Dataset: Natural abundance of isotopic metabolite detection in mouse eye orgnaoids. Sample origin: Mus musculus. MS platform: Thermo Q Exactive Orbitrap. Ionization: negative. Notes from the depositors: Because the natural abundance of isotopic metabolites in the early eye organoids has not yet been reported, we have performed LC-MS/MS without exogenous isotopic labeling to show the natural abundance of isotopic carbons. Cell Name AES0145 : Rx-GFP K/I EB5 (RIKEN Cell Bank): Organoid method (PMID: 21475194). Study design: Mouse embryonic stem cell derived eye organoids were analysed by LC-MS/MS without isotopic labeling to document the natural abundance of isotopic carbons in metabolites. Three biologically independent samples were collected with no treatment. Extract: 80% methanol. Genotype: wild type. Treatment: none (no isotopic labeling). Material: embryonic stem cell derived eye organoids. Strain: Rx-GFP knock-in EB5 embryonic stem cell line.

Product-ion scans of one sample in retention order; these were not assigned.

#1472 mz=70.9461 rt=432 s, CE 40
mz_values <- c(56.363, 63.412, 63.799, 70.946)
intensity_values <- c(415, 355, 359, 1000)

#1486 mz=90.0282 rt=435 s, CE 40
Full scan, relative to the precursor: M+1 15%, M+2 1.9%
mz_values <- c(58.802, 66.256, 88.012, 90.028)
intensity_values <- c(19, 16, 20, 1000)

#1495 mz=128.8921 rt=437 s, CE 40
mz_values <- c(50.913, 128.892)
intensity_values <- c(31, 1000)

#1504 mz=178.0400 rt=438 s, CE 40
mz_values <- c(59.014, 70.946, 87.010, 88.068, 89.044, 103.047, 116.082, 135.093, 147.136)
intensity_values <- c(159, 168, 372, 549, 759, 233, 1000, 145, 148)

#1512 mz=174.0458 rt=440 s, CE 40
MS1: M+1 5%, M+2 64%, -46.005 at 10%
mz_values <- c(80.846, 102.334, 104.383, 110.283, 130.087)
intensity_values <- c(488, 472, 403, 428, 1000)

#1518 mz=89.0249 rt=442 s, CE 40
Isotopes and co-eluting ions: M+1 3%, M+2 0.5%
mz_values <- c(58.451, 71.014, 71.442, 76.742, 89.025)
intensity_values <- c(21, 28, 22, 22, 1000)

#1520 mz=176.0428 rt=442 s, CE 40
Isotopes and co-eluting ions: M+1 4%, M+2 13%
mz_values <- c(87.064, 89.044, 103.047, 114.074, 115.059)
intensity_values <- c(233, 619, 238, 1000, 214)

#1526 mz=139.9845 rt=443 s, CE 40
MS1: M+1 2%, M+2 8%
mz_values <- c(76.023, 95.935, 96.943, 139.985)
intensity_values <- c(89, 736, 44, 1000)

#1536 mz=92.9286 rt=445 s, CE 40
mz_values <- c(54.452, 55.274, 55.517, 57.924, 60.119, 62.222, 65.261, 84.059, 84.267, 84.272, 92.929)
intensity_values <- c(25, 27, 25, 27, 25, 26, 34, 28, 30, 30, 1000)

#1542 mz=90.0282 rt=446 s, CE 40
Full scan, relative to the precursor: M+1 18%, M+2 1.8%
mz_values <- c(62.329, 76.276, 77.089, 83.782, 90.028)
intensity_values <- c(18, 20, 21, 20, 1000)

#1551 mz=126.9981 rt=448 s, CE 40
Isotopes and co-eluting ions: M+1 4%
mz_values <- c(89.025)
intensity_values <- c(1000)

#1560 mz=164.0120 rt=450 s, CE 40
mz_values <- c(72.009, 91.056, 103.056, 128.035, 147.045)
intensity_values <- c(307, 48, 422, 38, 1000)

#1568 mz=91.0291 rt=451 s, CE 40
mz_values <- c(66.885, 91.029)
intensity_values <- c(32, 1000)

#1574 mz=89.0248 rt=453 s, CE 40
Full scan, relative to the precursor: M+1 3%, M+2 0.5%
mz_values <- c(50.689, 58.304, 71.014, 89.025)
intensity_values <- c(24, 23, 32, 1000)

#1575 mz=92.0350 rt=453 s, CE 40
mz_values <- c(51.698, 53.700, 61.611, 62.239, 74.024, 75.081, 92.035)
intensity_values <- c(19, 18, 19, 20, 21, 22, 1000)

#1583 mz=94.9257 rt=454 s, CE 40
mz_values <- c(63.061, 71.008, 85.975, 94.926)
intensity_values <- c(25, 26, 23, 1000)

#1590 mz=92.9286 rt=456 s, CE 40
mz_values <- c(53.065, 58.044, 62.918, 92.929)
intensity_values <- c(24, 26, 31, 1000)

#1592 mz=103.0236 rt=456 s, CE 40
mz_values <- c(50.868, 74.025, 75.036, 76.040, 83.443)
intensity_values <- c(25, 1000, 62, 44, 36)

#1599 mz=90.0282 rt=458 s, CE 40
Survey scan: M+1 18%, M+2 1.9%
mz_values <- c(68.723, 69.560, 72.017, 88.013, 90.028)
intensity_values <- c(13, 16, 26, 19, 1000)

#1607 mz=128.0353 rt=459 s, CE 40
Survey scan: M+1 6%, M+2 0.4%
mz_values <- c(63.065, 128.035)
intensity_values <- c(9, 1000)

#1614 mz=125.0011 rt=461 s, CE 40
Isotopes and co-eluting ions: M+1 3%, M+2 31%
mz_values <- c(57.308, 65.250, 66.650, 89.025, 111.488)
intensity_values <- c(226, 188, 185, 1000, 257)

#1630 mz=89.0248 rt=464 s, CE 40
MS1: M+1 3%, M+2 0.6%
mz_values <- c(71.014, 89.025)
intensity_values <- c(28, 1000)

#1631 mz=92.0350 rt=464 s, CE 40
mz_values <- c(60.663, 67.850, 74.024, 85.913, 92.035)
intensity_values <- c(15, 14, 34, 17, 1000)

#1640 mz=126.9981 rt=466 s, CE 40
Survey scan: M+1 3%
mz_values <- c(55.123, 64.791, 82.947, 89.025, 90.399, 109.233)
intensity_values <- c(143, 136, 204, 1000, 128, 181)

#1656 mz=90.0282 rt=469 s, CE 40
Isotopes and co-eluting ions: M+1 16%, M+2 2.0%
mz_values <- c(51.235, 56.609, 64.593, 69.774, 72.017, 90.028)
intensity_values <- c(13, 13, 17, 18, 21, 1000)

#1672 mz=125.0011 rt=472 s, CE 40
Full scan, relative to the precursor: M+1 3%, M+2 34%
mz_values <- c(67.837, 68.425, 70.240, 77.457, 77.790, 87.566, 89.025)
intensity_values <- c(213, 180, 204, 204, 184, 213, 1000)

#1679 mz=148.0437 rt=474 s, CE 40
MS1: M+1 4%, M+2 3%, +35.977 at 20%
mz_values <- c(90.056, 91.059, 100.041, 100.121, 137.122, 148.043)
intensity_values <- c(235, 292, 508, 163, 190, 1000)

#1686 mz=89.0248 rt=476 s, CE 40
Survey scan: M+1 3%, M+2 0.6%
mz_values <- c(55.013, 71.014, 89.025)
intensity_values <- c(18, 21, 1000)

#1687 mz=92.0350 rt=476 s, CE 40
mz_values <- c(51.504, 58.088, 71.680, 88.210, 92.035)
intensity_values <- c(13, 15, 19, 20, 1000)

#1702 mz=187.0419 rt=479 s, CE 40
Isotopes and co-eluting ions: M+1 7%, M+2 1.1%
mz_values <- c(71.014, 115.021, 148.967, 187.042)
intensity_values <- c(36, 573, 12, 1000)

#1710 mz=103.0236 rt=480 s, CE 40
mz_values <- c(59.014, 60.012, 61.020, 74.024, 75.009, 76.040)
intensity_values <- c(40, 30, 498, 33, 80, 1000)

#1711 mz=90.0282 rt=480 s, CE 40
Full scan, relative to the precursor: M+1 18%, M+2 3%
mz_values <- c(72.017, 78.484, 90.028)
intensity_values <- c(16, 12, 1000)

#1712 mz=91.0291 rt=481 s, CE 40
mz_values <- c(66.947, 71.014, 89.013, 91.029)
intensity_values <- c(19, 29, 22, 1000)

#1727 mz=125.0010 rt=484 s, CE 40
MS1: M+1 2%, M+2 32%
mz_values <- c(51.358, 56.369, 58.700, 77.638, 89.025)
intensity_values <- c(138, 164, 139, 165, 1000)

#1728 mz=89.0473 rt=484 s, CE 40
mz_values <- c(50.036, 52.853, 57.874, 65.472, 67.845, 71.014, 78.317)
intensity_values <- c(490, 511, 456, 498, 560, 1000, 555)

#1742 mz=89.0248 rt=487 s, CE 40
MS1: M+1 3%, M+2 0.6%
mz_values <- c(51.555, 59.414, 69.771, 71.014, 78.711, 87.009, 89.025)
intensity_values <- c(18, 16, 17, 32, 16, 26, 1000)

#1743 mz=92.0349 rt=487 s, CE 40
mz_values <- c(50.298, 53.664, 54.878, 61.197, 73.785, 74.024, 92.035)
intensity_values <- c(13, 13, 13, 18, 16, 28, 1000)

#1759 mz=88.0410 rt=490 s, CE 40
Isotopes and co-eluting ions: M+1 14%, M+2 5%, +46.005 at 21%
mz_values <- c(54.577, 57.118, 60.180, 71.014, 72.646, 79.417, 79.647, 88.041)
intensity_values <- c(11, 12, 11, 43, 14, 14, 15, 1000)

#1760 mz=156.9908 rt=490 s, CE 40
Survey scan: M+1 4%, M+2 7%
mz_values <- c(59.014)
intensity_values <- c(1000)

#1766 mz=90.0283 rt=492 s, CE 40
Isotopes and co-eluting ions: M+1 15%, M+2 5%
mz_values <- c(56.330, 70.148, 71.761, 79.910, 85.116, 90.028)
intensity_values <- c(20, 23, 20, 19, 23, 1000)

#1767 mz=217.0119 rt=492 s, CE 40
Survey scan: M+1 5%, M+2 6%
mz_values <- c(89.025)
intensity_values <- c(1000)

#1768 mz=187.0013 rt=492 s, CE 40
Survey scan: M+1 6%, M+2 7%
mz_values <- c(89.025)
intensity_values <- c(1000)

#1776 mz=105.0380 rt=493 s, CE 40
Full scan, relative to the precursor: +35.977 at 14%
mz_values <- c(50.789, 61.020, 76.040, 76.851, 105.038)
intensity_values <- c(30, 469, 1000, 28, 389)

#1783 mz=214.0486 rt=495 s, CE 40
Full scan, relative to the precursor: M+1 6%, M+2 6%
mz_values <- c(59.014, 116.072, 130.087)
intensity_values <- c(28, 1000, 36)

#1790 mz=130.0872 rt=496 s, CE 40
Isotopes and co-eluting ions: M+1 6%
mz_values <- c(50.759, 60.361, 88.427, 90.370, 130.087)
intensity_values <- c(12, 13, 13, 19, 1000)

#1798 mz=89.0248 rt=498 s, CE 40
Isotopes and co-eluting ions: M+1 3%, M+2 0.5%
mz_values <- c(50.461, 71.014, 83.467, 87.009, 89.025)
intensity_values <- c(21, 26, 23, 25, 1000)

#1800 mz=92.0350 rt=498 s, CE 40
mz_values <- c(51.015, 74.024, 90.019, 92.035)
intensity_values <- c(14, 17, 25, 1000)

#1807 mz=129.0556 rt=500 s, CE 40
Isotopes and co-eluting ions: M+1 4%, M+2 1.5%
mz_values <- c(58.814, 129.055)
intensity_values <- c(80, 1000)

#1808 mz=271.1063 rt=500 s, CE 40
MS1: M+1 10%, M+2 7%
mz_values <- c(116.072)
intensity_values <- c(1000)

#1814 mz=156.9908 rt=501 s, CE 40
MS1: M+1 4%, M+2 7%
mz_values <- c(59.014)
intensity_values <- c(1000)

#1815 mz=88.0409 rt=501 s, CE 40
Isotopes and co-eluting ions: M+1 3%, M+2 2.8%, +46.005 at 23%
mz_values <- c(71.014, 73.804, 88.041)
intensity_values <- c(29, 14, 1000)

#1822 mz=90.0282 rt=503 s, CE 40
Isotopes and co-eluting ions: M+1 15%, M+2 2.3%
mz_values <- c(50.790, 55.218, 59.778, 61.861, 72.017, 90.028)
intensity_values <- c(14, 15, 15, 17, 25, 1000)

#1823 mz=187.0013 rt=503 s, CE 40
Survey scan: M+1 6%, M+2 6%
mz_values <- c(89.025)
intensity_values <- c(1000)

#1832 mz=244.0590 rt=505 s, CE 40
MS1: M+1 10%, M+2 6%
mz_values <- c(89.025, 116.072)
intensity_values <- c(1000, 278)

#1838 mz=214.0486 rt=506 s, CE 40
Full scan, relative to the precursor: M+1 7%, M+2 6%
mz_values <- c(59.014, 116.072)
intensity_values <- c(21, 1000)

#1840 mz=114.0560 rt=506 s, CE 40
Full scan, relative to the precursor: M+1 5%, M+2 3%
mz_values <- c(68.051, 114.056)
intensity_values <- c(12, 1000)

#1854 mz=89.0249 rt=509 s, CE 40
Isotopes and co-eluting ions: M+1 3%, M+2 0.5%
mz_values <- c(56.640, 66.379, 71.014, 89.025)
intensity_values <- c(29, 28, 39, 1000)

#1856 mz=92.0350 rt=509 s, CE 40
mz_values <- c(54.004, 74.024, 92.035)
intensity_values <- c(19, 25, 1000)

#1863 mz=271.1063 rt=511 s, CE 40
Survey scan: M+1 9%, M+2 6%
mz_values <- c(116.072)
intensity_values <- c(1000)

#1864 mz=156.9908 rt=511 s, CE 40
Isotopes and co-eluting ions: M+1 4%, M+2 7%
mz_values <- c(59.014, 61.018)
intensity_values <- c(1000, 42)
